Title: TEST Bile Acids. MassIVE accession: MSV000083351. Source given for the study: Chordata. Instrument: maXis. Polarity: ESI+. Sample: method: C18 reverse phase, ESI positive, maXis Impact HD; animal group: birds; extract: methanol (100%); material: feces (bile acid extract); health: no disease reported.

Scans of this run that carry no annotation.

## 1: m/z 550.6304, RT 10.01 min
strong (>30%): 550.6296
medium (5-30%): 115.9634 447.2769 494.0096 548.0530
weak (<5%): 145.1033 308.3018 416.9294 477.3217

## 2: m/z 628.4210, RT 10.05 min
strong (>30%): 572.3749 573.3732 574.3667
medium (5-30%): 249.0728 279.0689 291.0814 295.0483 311.0771 325.0899 353.1320 529.3197 530.3245 531.3273 571.3696 585.3859 587.3990 588.3990 589.4033

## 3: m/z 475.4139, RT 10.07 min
strong (>30%): 107.0492 149.0587 163.1103
medium (5-30%): 108.0532 147.0823 164.1120 205.1216
weak (<5%): 109.0602 150.0637 251.0468 282.0536 473.3486

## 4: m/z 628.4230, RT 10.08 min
strong (>30%): 572.3729 573.3718 574.3705
medium (5-30%): 249.0773 293.1012 311.0758 313.0727 529.3183 530.3206 532.3268 571.3644 585.3832 586.3910 587.4125 588.4008 589.4038 605.4071 625.5380

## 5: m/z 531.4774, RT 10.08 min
strong (>30%): 107.0494 149.0599 163.1124
medium (5-30%): 108.0595 147.0786 150.0636 167.0690 179.1018 189.0868 203.1422 205.1210 219.1725 515.4534 516.4521 529.4034
weak (<5%): 164.1117 307.1599 529.3571

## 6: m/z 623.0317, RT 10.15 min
strong (>30%): 477.9887 540.0072 623.0330
medium (5-30%): 289.9447 331.9546 351.9592 393.9703 413.9791 415.9708 455.9898 457.9818 475.9965 541.0090 558.0163
weak (<5%): 269.9390 373.9656 395.9681 478.9913

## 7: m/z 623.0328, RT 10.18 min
strong (>30%): 477.9900 540.0063 558.0184 623.0337
medium (5-30%): 291.9389 331.9520 351.9612 353.9569 393.9712 395.9670 413.9757 415.9720 455.9877 457.9827 475.9916 541.0090
weak (<5%): 329.9561 478.9876

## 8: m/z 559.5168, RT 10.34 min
strong (>30%): 559.5175
weak (<5%): 280.2617

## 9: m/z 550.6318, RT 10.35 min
strong (>30%): 550.6313
medium (5-30%): 247.0471 298.3510
weak (<5%): 133.0844 133.9721 199.0121 201.1311 381.2632 507.2978

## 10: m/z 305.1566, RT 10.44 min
strong (>30%): 305.1568
medium (5-30%): 178.0936 212.2419 213.0559 281.0637 303.1369 303.2057

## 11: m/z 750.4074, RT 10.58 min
strong (>30%): 709.3807 710.3832 711.3798
medium (5-30%): 712.3821
weak (<5%): 653.3156 693.3450 694.3597 713.3942 750.4094

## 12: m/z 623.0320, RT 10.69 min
strong (>30%): 540.0089 558.0193 623.0318
medium (5-30%): 289.9458 291.9387 331.9590 351.9597 353.9529 393.9725 395.9763 413.9804 415.9690 455.9843 457.9813 475.9947 477.9893 541.0076 621.4185

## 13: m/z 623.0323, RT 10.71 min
strong (>30%): 477.9933 540.0061 623.0327
medium (5-30%): 289.9428 329.9572 331.9525 333.9473 351.9593 353.9517 393.9717 413.9745 415.9726 416.9597 455.9855 475.9947 541.0099 558.0201 559.0168

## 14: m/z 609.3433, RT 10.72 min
strong (>30%): 609.3398
medium (5-30%): 116.9700 258.9580 607.5238
weak (<5%): 173.0039 215.9795 283.2613 336.0903

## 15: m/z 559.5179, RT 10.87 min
strong (>30%): 559.5173
medium (5-30%): 107.9701 557.4386
weak (<5%): 140.9900 335.0764

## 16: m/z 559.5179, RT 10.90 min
strong (>30%): 559.5179
medium (5-30%): 133.9748 173.0272 182.9416 215.9645 248.0990 557.4481 557.4894

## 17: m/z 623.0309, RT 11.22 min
strong (>30%): 540.0074 558.0169 623.0341
medium (5-30%): 269.9398 287.9420 393.9752 395.9649 413.9821 415.9681 455.9863 475.9971 477.9892 478.9850 541.0045 559.0245 621.4119
weak (<5%): 290.9285 457.9849

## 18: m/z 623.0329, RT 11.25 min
strong (>30%): 475.9915 477.9922 540.0052 623.0287
medium (5-30%): 248.9766 287.9505 290.9295 292.9276 331.9499 351.9640 393.9716 395.9651 413.9745 415.9691 416.9586 455.9890 558.0157 621.4164

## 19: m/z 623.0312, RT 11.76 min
strong (>30%): 393.9686 477.9897 540.0063 623.0305
medium (5-30%): 115.9657 289.9516 309.9512 329.9534 331.9784 336.9523 413.9791 415.9785 455.9896 475.9905 541.0001 558.0168 620.9323 621.4180

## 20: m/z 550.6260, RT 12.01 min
strong (>30%): 550.6236
medium (5-30%): 231.0696 456.1759
weak (<5%): 137.0870 155.9537 247.0666

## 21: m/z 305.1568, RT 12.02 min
strong (>30%): 305.1578
medium (5-30%): 109.1034 212.2394 285.1752 303.1393
weak (<5%): 139.0731

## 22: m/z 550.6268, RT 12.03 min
strong (>30%): 550.6259
weak (<5%): 200.9966 216.9826 228.9977 233.1199 234.9516 278.1498 298.3545 491.3489 548.4020

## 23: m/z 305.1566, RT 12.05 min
strong (>30%): 305.1574
weak (<5%): 212.2321 243.0601 245.0638 257.9272 303.1440 303.1777

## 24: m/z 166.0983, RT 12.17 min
strong (>30%): 124.0863
medium (5-30%): 123.0905 125.0893 148.0893 149.0763
weak (<5%): 107.0688 126.0726 145.0815 149.1242 164.1147

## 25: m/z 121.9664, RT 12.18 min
strong (>30%): 107.0598 108.0697
medium (5-30%): 106.0663

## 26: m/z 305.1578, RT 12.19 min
strong (>30%): 305.1569
medium (5-30%): 212.2358
weak (<5%): 107.0846 125.0836 179.1668 195.0520 213.2393 281.0489 303.1252 303.1697 303.2936

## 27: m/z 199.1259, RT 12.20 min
strong (>30%): 181.1145
medium (5-30%): 132.9586 138.0583 148.9766 150.9745 153.0478 154.0529 169.0397 169.0775 173.0384 182.1189
weak (<5%): 108.9636 114.0372 114.9458 153.0818 156.1709 170.0799 178.0052

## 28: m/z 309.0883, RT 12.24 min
strong (>30%): 121.9653 186.9946 228.0192 229.0148 230.0181 268.0613 268.2981 270.0592
medium (5-30%): 144.9842 164.8704 188.9882 204.0187 231.0126 245.0472 247.0472 253.0313 269.0649 307.3115

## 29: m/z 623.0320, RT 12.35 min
strong (>30%): 477.9902 540.0062 558.0159 623.0328
medium (5-30%): 289.9434 331.9535 351.9609 393.9698 413.9778 415.9755 455.9861 457.9826 475.9946 541.0073
weak (<5%): 287.9476 290.9282 333.9472 478.9883

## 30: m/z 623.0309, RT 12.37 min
strong (>30%): 477.9888 540.0064 558.0159 623.0311
medium (5-30%): 289.9420 331.9546 351.9603 393.9705 395.9640 413.9749 415.9716 455.9863 457.9823 475.9935 541.0099
weak (<5%): 353.9540 373.9672 478.9832

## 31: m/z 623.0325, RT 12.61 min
strong (>30%): 477.9891 540.0055 623.0318
medium (5-30%): 289.9418 331.9530 351.9609 393.9695 413.9760 415.9719 455.9858 457.9812 475.9928 541.0099 558.0164
weak (<5%): 290.9268 329.9582 353.9557 373.9636

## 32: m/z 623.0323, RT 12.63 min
strong (>30%): 477.9888 540.0060 558.0170 623.0316
medium (5-30%): 331.9536 351.9594 393.9710 413.9761 415.9726 455.9873 457.9850 475.9931 541.0086
weak (<5%): 269.9372 287.9471 289.9429 329.9591 478.9932

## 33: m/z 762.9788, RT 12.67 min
strong (>30%): 602.0222 677.9632 695.9733 721.9504 739.9665
medium (5-30%): 230.8992 477.9893 540.0123 584.0408 603.0209 622.0229 675.9601 678.9708 693.9658 696.9773 705.9817 711.9626 740.9625

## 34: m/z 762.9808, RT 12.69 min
strong (>30%): 602.0246 677.9639 695.9750 721.9547 739.9672
medium (5-30%): 439.9969 477.9837 519.9963 540.0071 603.0239 622.0343 678.9588 693.9636 696.9816 701.9357 705.9827 711.9727 722.9612

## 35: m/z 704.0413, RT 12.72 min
strong (>30%): 644.0148
medium (5-30%): 95.0103 230.8904 250.9354 584.3220 602.0215 618.1052 622.0386 645.0096 646.0156 699.0093
weak (<5%): 265.9200 280.9236 308.9312 323.9013 355.8650 511.2065

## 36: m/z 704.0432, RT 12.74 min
strong (>30%): 644.0076
medium (5-30%): 250.9372 471.7094 602.0217 645.0108 685.9611
weak (<5%): 230.9535 264.8691 336.8015 336.9489 338.8408 393.9648 414.6937 501.7491 521.6714 563.3928 582.7040 623.0323

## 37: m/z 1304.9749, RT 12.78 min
strong (>30%): 701.9618 703.9624
medium (5-30%): 622.0313 623.0288 683.9617 685.9563 702.9618 704.9551 705.9824 711.9496 713.9703 1304.9711
weak (<5%): 686.9577 706.2795 713.9329 917.9385 1255.1873

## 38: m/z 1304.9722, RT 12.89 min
strong (>30%): 701.9583 703.9576
medium (5-30%): 332.8562 622.0305 623.0652 662.6188 683.9506 685.9493 702.9598 740.8693 805.7542 815.5116 959.8009 1124.9121 1130.2690 1150.5928 1304.9738
weak (<5%): 1243.9467

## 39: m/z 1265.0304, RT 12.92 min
strong (>30%): 644.0121
medium (5-30%): 622.0292 645.0137 646.0228
weak (<5%): 859.8627 900.1265 1112.8429 1160.9299

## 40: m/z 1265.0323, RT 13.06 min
strong (>30%): 644.0135
medium (5-30%): 622.0306 645.0150
weak (<5%): 623.0396 646.0212

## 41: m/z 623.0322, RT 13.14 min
strong (>30%): 477.9885 540.0060 558.0161 623.0319
medium (5-30%): 289.9434 331.9539 351.9578 393.9704 413.9758 415.9728 455.9869 457.9842 475.9939 541.0084
weak (<5%): 290.9269 353.9547 478.9879 559.0209

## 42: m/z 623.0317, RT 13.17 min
strong (>30%): 477.9890 540.0050 623.0312
medium (5-30%): 331.9531 351.9600 393.9704 413.9756 415.9722 455.9879 457.9819 475.9920 541.0085 558.0159
weak (<5%): 289.9437 559.0196

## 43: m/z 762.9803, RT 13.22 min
strong (>30%): 602.0170 677.9633 695.9730 721.9527 739.9665
medium (5-30%): 477.9868 540.0006 541.0259 584.0294 603.0242 622.0242 678.9523 693.9659 696.9754 711.9658 719.9632 722.9476 740.9756

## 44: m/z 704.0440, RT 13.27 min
strong (>30%): 644.0140
medium (5-30%): 517.7521 540.0020 582.0148 602.0103 602.0507 622.0181 622.0604 624.0367 645.0063 657.9973
weak (<5%): 482.8195

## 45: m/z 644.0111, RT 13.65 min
strong (>30%): 644.0123
medium (5-30%): 582.0237 602.0273 637.9745
weak (<5%): 415.9996 470.8055

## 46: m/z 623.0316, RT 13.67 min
strong (>30%): 477.9895 540.0063 558.0168 623.0318
medium (5-30%): 289.9440 331.9540 351.9594 393.9698 413.9770 415.9733 455.9878 457.9843 475.9930 541.0089
weak (<5%): 290.9284 329.9577 353.9539 478.9896

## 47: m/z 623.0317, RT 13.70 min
strong (>30%): 477.9891 540.0062 623.0314
medium (5-30%): 289.9442 331.9538 351.9596 393.9694 413.9771 415.9713 455.9865 475.9938 541.0086 558.0173
weak (<5%): 333.9504 353.9555 395.9648 457.9820 478.9882

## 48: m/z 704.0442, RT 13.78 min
strong (>30%): 644.0139
medium (5-30%): 188.0119 395.1647 455.9762 562.0185 597.9660 602.0223 645.0092

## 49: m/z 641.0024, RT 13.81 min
strong (>30%): 602.0252
medium (5-30%): 455.9864 478.0002 558.1577 582.0328 603.0195 619.9722 641.0087

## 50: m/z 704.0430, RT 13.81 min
strong (>30%): 644.0119
medium (5-30%): 602.0272 645.0320
weak (<5%): 296.9934 538.0325 539.9984 582.0077 658.0103 665.9642 677.9823

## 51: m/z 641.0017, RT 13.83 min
strong (>30%): 602.0240 603.0325
medium (5-30%): 540.0449 582.0244 641.0049
